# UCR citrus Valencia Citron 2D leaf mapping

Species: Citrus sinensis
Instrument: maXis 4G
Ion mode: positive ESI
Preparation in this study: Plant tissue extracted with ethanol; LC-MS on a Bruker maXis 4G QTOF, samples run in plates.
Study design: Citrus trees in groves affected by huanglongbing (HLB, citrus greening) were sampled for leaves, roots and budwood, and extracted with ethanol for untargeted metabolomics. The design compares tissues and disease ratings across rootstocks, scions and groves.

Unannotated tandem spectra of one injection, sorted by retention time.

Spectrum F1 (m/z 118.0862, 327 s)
117.9770 13
118.0506 4
118.0868 100
118.1207 6

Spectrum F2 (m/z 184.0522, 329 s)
97.9711 22
133.0401 34
142.9901 15
156.0440 12
159.9691 40
161.0345 81
170.0412 100
173.0452 12
179.0450 28
184.0535 27

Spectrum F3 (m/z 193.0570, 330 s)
128.0587 15
142.0474 17
157.0653 23
161.0373 76
161.0924 20
170.0402 100
172.0646 14
179.0483 25
186.9628 17
193.0610 25

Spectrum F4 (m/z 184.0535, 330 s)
128.0597 30
129.0705 28
131.9767 23
133.0416 35
141.9639 36
142.9872 22
152.0367 23
159.9739 77
161.0338 25
170.0421 100

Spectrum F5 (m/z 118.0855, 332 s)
81.0754 12
118.0866 100

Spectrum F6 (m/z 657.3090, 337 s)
187.0975 4
227.0893 5
245.1367 4
337.1062 6
413.1833 9
453.2086 9
454.2169 4
470.7665 5
479.8752 4
657.3126 100

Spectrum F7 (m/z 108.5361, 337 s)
86.9977 100
96.0831 45
96.1138 45
97.0073 76

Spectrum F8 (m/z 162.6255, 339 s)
75.0321 80
99.0444 50
105.0347 62
119.0601 46
122.0210 42
123.0014 100
131.9966 52
134.9711 86
142.9865 52
153.0715 52

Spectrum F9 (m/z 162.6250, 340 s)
102.9692 42
119.0740 44
123.0192 64
126.0694 54
133.0859 64
141.0924 100
147.0903 63
148.0303 51
152.0640 56
159.0955 64

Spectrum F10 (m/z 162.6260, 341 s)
81.0678 40
84.9571 39
97.9901 31
107.0852 30
108.0479 56
109.0984 21
138.9797 47
141.0233 51
141.0974 100
145.0791 79

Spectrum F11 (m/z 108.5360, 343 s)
97.5125 11
98.4873 17
98.5122 100

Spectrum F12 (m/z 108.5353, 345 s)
87.0025 21
96.0089 25
97.5142 6
98.5120 100

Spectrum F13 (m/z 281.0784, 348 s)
191.0068 11
213.7522 15
223.9303 9
236.9965 11
242.9000 9
251.1177 10
260.2922 8
260.9166 9
269.9199 9
281.0750 100

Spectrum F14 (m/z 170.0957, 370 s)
74.9793 8
86.9557 11
97.0054 7
106.9938 13
116.9843 7
127.0095 11
130.0022 7
134.9389 10
148.0171 27
170.0970 100

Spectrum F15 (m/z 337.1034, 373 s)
233.9018 8
294.9160 11
297.9293 8
306.3834 9
308.9067 14
312.8967 8
312.9287 13
326.9097 9
335.2179 9
337.1034 100

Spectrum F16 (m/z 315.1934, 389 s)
149.0592 100
215.0256 14
249.2877 12
259.0926 17
269.7584 12
270.1919 11
271.0312 20
282.8831 12
294.9893 14
305.9100 14

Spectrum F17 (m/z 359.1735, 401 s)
81.0297 9
146.0247 8
156.0354 33
219.0209 10
228.0538 12
278.1509 9
293.0069 9
311.0648 10
353.1598 13
359.1727 100

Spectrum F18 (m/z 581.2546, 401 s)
209.0796 2
227.1241 4
337.1070 10
355.1282 4
358.8191 3
395.1602 2
396.1545 2
408.4236 2
463.4016 3
581.2540 100

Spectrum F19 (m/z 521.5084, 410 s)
86.0978 4
125.0001 6
184.0732 100
185.0762 2
250.9280 2
337.2709 3
454.8290 3
498.4976 4
507.4837 4
507.9965 2

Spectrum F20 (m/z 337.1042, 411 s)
261.8681 9
267.9135 9
268.9129 8
270.8553 9
283.8946 8
298.9260 9
308.9080 12
312.3897 10
312.9235 12
337.1051 100

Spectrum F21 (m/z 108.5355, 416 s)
77.9993 13
87.0041 100
96.0083 26
97.0309 22
100.0246 12

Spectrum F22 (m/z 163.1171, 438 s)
94.0598 6
120.0822 8
121.0705 7
135.0835 12
136.0724 6
148.0776 15
148.1913 7
149.1144 12
156.9916 7
163.1178 100

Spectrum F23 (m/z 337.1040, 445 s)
131.0838 7
195.0512 8
267.9197 7
280.9178 7
290.9144 9
291.9034 9
311.2481 7
335.2160 10
335.2570 11
337.1058 100

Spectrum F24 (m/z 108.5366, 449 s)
88.0036 40
95.0155 29
95.9952 23
96.0090 100
98.0111 28
104.0381 39
105.0161 32

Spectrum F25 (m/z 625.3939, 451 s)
89.0606 4
182.9964 3
271.1594 3
371.9716 4
399.8654 3
540.0085 4
621.9664 5
622.0287 20
623.0185 5
625.3915 100

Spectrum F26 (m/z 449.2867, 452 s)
277.0006 50
369.2836 34
389.8635 30
395.8223 30
413.3227 29
414.3317 47
419.1773 100
437.1853 89
439.1875 30
442.2147 30

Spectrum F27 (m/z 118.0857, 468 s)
105.5212 11
118.0858 100

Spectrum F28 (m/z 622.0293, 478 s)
244.9463 17
308.9409 13
331.3803 15
391.0252 17
412.8562 17
415.9774 21
421.3306 18
558.0043 17
619.3596 15
622.0255 100

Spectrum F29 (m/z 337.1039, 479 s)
185.0562 10
199.9410 10
237.0878 11
240.9306 10
260.1679 10
269.9189 8
296.9273 10
316.0967 10
333.9284 9
337.1052 100

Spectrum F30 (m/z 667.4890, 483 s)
203.1796 10
243.1767 32
345.2378 100
346.2398 13
347.2215 6
349.1343 10
397.8328 7
419.0252 7
451.8851 7
588.1492 6

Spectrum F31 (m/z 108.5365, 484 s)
86.0074 39
87.0030 100
89.0077 44
96.0087 65

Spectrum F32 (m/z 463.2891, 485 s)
155.0160 14
183.0469 14
240.1310 10
337.1724 10
337.2756 100
338.2760 20
389.7210 10
414.3694 11
433.0383 12
433.1908 17

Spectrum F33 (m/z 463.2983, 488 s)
93.0727 5
123.1145 5
183.0507 5
326.9391 4
337.2734 19
429.5021 4
433.1893 4
451.1992 9
461.2797 5
463.3034 100

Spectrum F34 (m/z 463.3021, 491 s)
183.0462 13
233.1580 7
277.0064 7
330.8940 7
337.2739 54
338.2689 13
423.0113 8
433.1871 11
451.2083 8
463.3036 100

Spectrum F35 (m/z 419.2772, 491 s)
243.0750 12
295.8183 9
320.8840 10
336.8632 13
339.1154 10
340.3860 9
351.2018 9
359.8708 11
396.6923 13
419.2776 100

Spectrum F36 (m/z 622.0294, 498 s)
371.8409 7
384.9344 7
421.8470 8
540.0056 13
595.7563 7
599.1774 7
617.1224 9
619.4370 51
620.4194 16
622.0303 100

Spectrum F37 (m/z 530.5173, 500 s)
262.9140 78
388.4702 76
391.2236 78
410.9536 76
419.8193 81
425.8359 100
426.8494 76
437.8452 84
483.2921 89
525.3691 81

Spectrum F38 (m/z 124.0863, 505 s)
83.0580 8
84.9591 11
124.0845 100

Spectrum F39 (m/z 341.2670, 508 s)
163.0890 8
184.8845 6
232.8923 7
281.0759 8
296.0356 8
300.9783 7
307.2296 8
330.3979 6
339.1207 9
341.2639 100

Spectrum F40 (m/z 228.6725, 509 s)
126.0812 47
163.9408 52
173.0600 59
175.0373 95
181.9530 57
185.1172 47
186.9586 63
193.1265 100
207.1468 96
217.0682 51

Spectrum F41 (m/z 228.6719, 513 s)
154.1108 30
173.0586 14
175.0401 44
180.0827 13
187.0343 13
189.0143 13
189.0565 14
193.1277 48
207.1424 100
214.1501 20

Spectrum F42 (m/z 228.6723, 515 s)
111.0523 15
133.0858 26
154.1117 45
159.0452 29
175.0339 35
193.1265 28
207.1423 100
208.0804 17
213.0447 17
214.1547 29

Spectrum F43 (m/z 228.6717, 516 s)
101.0873 24
131.0476 23
140.0966 40
163.0856 33
175.0403 36
185.1156 21
186.9539 41
187.0721 35
207.1366 100
214.0633 44

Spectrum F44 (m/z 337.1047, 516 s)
289.9074 10
294.9048 8
294.9195 10
303.8102 10
305.3820 10
308.7693 8
315.9184 8
329.9693 9
335.3756 10
337.1028 100

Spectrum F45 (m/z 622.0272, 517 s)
107.9651 7
186.9624 13
190.1246 7
256.1745 8
262.9322 7
266.9479 8
269.9321 7
413.9761 7
435.7246 10
622.0256 100

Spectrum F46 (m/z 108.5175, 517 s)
86.8971 22
87.0034 100
87.0327 28
87.1199 27
96.0084 97
97.0195 43
99.0119 33
100.0245 52

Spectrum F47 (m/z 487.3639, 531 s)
247.9698 11
290.9117 8
358.9173 8
368.8809 9
404.1526 8
420.3356 9
434.3961 9
442.7856 8
476.7149 15
487.3606 100

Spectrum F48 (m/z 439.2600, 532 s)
163.1505 38
239.1511 83
313.2729 100
319.1892 42
348.3941 39
359.8723 38
379.1674 38
380.1926 49
393.2235 77
437.2285 38

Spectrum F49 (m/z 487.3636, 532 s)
87.0992 11
235.1414 11
308.1616 10
345.3673 14
371.1486 10
372.2548 13
432.4809 12
446.8607 18
450.7996 13
487.3659 100

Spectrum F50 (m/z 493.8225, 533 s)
288.0555 11
312.1540 11
322.6810 10
380.4153 12
389.8583 9
400.8478 12
414.3370 10
438.0037 10
472.4559 10
493.8242 100

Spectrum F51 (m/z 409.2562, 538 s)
156.0705 8
169.0460 10
241.2148 12
317.1776 11
340.8589 10
345.8983 10
357.8539 12
391.3121 9
400.3408 10
409.2556 100

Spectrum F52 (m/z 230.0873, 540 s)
83.0880 28
84.9596 28
145.1042 30
159.0455 33
175.0368 100
187.0431 45
191.9403 29
199.0389 30
201.0526 41
230.0862 63

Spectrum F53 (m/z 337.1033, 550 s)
191.0386 10
283.9090 8
306.9447 9
308.9186 11
312.8759 12
321.9056 8
323.1790 9
324.0615 9
324.3644 11
337.1026 100

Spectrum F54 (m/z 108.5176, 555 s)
87.0018 75
89.9503 12
95.0325 25
96.0093 100
98.0161 43
105.0155 27

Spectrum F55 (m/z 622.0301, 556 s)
271.9184 14
397.3292 13
421.3402 13
432.8422 18
453.8257 14
455.9896 17
564.7822 14
570.8707 17
593.3065 15
622.0228 100

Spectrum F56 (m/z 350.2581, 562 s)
212.1378 11
239.2416 10
257.2600 18
313.2106 11
313.2766 15
329.8801 13
331.2155 19
331.2761 21
337.8610 11
350.2583 100

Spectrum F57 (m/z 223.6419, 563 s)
137.0893 30
160.9706 32
175.0929 29
179.1267 100
188.1342 39
190.2334 34
194.1264 25
199.1424 37
201.1435 27
221.1493 40

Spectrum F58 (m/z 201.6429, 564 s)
133.0989 34
149.0348 51
154.0561 41
161.1187 41
177.0545 76
179.1313 79
181.2346 37
188.0675 49
188.1339 73
199.1394 100

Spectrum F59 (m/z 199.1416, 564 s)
140.9523 17
160.0552 17
163.0371 27
174.9017 18
174.9726 100
178.8440 17
181.0653 33
182.9669 19
184.0602 17
192.9841 81

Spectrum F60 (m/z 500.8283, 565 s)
188.0608 3
233.1384 3
254.1544 3
298.1879 3
317.2095 6
387.7507 4
396.7715 3
408.2582 4
431.2976 4
500.8281 100

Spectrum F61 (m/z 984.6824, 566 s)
227.1761 4
284.1981 3
341.2610 4
397.2901 4
500.8250 6
560.4165 4
683.4749 4
737.5449 3
963.7086 5
984.6840 100

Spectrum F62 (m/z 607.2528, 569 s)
314.2274 20
329.9662 26
338.0954 18
475.2047 40
475.2394 21
547.2246 37
548.2264 22
548.2493 25
572.1840 19
607.2544 100

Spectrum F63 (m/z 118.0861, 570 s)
103.9446 7
118.0868 100

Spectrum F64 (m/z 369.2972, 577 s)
167.0317 6
200.1075 6
212.9582 5
231.0062 5
300.8877 6
304.9124 5
308.8114 5
321.3861 7
333.1661 6
369.2961 100

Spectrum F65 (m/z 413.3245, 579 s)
249.8337 13
267.8585 16
347.8844 16
349.8842 13
351.1423 13
365.8737 18
369.9341 15
392.9243 22
393.8267 14
413.3222 100

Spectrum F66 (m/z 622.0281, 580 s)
314.3369 11
352.8023 9
359.8846 10
422.0769 12
427.3129 15
541.7328 10
544.7554 10
578.7920 11
589.0363 10
622.0282 100

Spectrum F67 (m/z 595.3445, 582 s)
193.1194 8
241.2163 20
355.1371 27
395.1664 10
426.8347 8
509.3965 8
520.7780 8
566.7797 7
568.0631 8
595.3433 100

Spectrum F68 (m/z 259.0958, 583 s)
189.0903 5
191.0317 5
201.0551 4
205.0427 8
227.0746 6
229.0488 10
230.0515 5
231.0982 6
252.9485 12
259.0927 100

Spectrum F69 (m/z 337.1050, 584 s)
148.9455 8
272.1581 11
280.0674 9
290.9152 8
290.9788 8
306.8894 13
307.1922 13
311.1163 9
319.9799 9
337.1046 100

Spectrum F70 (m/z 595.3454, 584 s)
169.0409 13
355.1367 43
388.1492 10
409.2589 14
409.3661 9
455.4646 12
459.2938 9
517.7532 10
576.7942 13
595.3404 100

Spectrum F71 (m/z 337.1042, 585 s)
133.1018 15
136.0201 13
248.0646 14
266.9443 14
282.0099 18
296.9400 16
297.8992 15
304.9041 15
316.9305 16
337.1060 100

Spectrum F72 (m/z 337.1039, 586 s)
127.9990 12
183.0352 13
215.1443 11
270.8302 17
276.8993 14
279.8894 14
297.8549 12
316.1033 13
318.6977 18
337.0997 100

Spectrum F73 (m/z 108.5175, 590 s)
97.5120 9
98.5119 100
98.5652 5
99.5108 12
104.0363 8
105.5201 10
108.5164 25

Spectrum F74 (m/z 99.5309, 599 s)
74.9399 36
87.0048 35
88.0039 45
97.0087 100
97.0262 42

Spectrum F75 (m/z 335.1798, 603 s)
109.1042 11
203.0224 18
221.0305 15
241.2165 24
243.0433 11
243.2313 15
261.0617 50
290.8714 15
331.2202 14
335.1798 100

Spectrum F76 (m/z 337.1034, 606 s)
85.1003 11
221.0344 21
261.0640 22
290.8912 11
305.2362 10
313.2022 24
331.2131 31
335.1824 43
335.2218 47
337.1020 100

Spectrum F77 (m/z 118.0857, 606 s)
76.9334 6
118.0861 100

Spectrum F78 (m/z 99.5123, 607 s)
87.0041 46
88.0052 54
88.0227 94
92.9447 24
96.0119 48
97.0075 100

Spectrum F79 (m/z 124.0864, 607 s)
85.0791 7
114.0173 5
116.9710 4
124.0883 100

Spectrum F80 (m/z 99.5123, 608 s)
79.0182 28
88.0054 21
91.0272 23
97.0109 100
97.9976 35

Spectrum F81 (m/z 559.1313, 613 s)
299.0708 3
301.0622 2
357.0715 3
371.0913 2
373.1096 4
374.0981 1
476.7255 2
515.1868 1
547.2462 1
559.1322 100

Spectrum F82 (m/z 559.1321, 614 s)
163.9935 3
226.0711 5
371.1262 2
374.0948 2
378.2890 2
467.1649 2
490.7335 3
512.9763 2
515.1963 4
559.1318 100

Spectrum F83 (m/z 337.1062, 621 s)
105.0382 11
109.1008 9
171.0712 8
202.1124 10
259.9212 7
267.9167 10
280.8817 7
296.3336 10
304.0151 11
337.1035 100

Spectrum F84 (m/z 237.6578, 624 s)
84.0156 12
119.0003 14
131.0035 23
149.0098 23
167.0219 48
172.9076 13
192.9121 16
208.1456 12
217.1451 42
226.1516 100

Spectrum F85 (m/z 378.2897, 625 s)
149.0103 4
223.0481 9
245.1590 5
267.2667 10
323.2285 5
341.2368 11
341.3043 8
359.2463 8
359.3169 7
378.2906 100

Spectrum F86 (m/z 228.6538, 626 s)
131.0505 44
149.0063 98
181.9655 46
187.0370 65
201.1420 63
204.9643 44
208.0575 84
213.0501 95
214.0584 47
217.1515 100

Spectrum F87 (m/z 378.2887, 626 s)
112.0279 8
149.0106 16
245.1619 10
267.2768 15
341.3083 16
345.0984 8
346.1220 10
359.2483 30
359.3107 14
378.2892 100

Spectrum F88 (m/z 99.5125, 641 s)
88.0040 64
96.9943 64
97.0081 50
97.0277 100

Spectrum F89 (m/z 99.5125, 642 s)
74.9390 33
79.0014 32
92.9463 42
97.0092 100
97.0254 26
98.0065 46

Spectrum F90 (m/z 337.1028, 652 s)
156.8918 10
210.9832 10
214.1819 10
226.2099 10
259.8544 9
288.8604 9
308.6790 15
327.9106 13
335.0813 12
337.1038 100

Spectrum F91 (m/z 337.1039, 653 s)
192.9582 6
195.9761 6
213.1643 7
218.8688 8
264.2006 7
294.1974 9
311.8768 10
330.8838 9
335.2208 7
337.1032 100

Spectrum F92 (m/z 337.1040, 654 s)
135.9244 10
198.8840 7
242.8495 9
251.8533 7
262.8344 8
269.9339 8
316.8520 10
319.2573 8
335.1458 10
337.1051 100

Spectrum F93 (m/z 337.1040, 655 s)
90.9757 8
132.9670 7
161.9698 7
164.1526 6
174.8840 6
310.8568 9
312.7099 7
316.3279 7
317.8931 8
337.1029 100

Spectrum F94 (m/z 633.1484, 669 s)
200.1220 2
224.0640 3
225.0671 3
277.1793 3
299.0670 3
373.1031 4
374.0993 3
631.1495 2
631.4425 2
633.1509 100

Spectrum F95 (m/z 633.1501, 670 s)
227.0393 2
299.0617 4
330.3905 3
357.0671 4
371.1095 4
373.1056 4
434.4531 4
447.1305 5
630.8690 3
633.1511 100

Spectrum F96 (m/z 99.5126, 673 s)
88.0037 14
97.0077 48
97.5120 13
99.5121 100

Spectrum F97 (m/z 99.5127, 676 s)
78.9988 26
88.0052 28
92.9499 7
97.0098 100

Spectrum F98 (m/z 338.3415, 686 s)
97.1006 43
121.1002 100
128.1105 61
179.1719 48
227.2302 86
284.2912 52
288.0750 50
298.8854 57
321.3192 45
332.8488 57

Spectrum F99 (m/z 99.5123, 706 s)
83.0674 37
88.0079 40
94.9452 30
97.0100 74
98.0092 100

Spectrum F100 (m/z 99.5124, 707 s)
89.0054 24
92.9466 18
97.0097 100
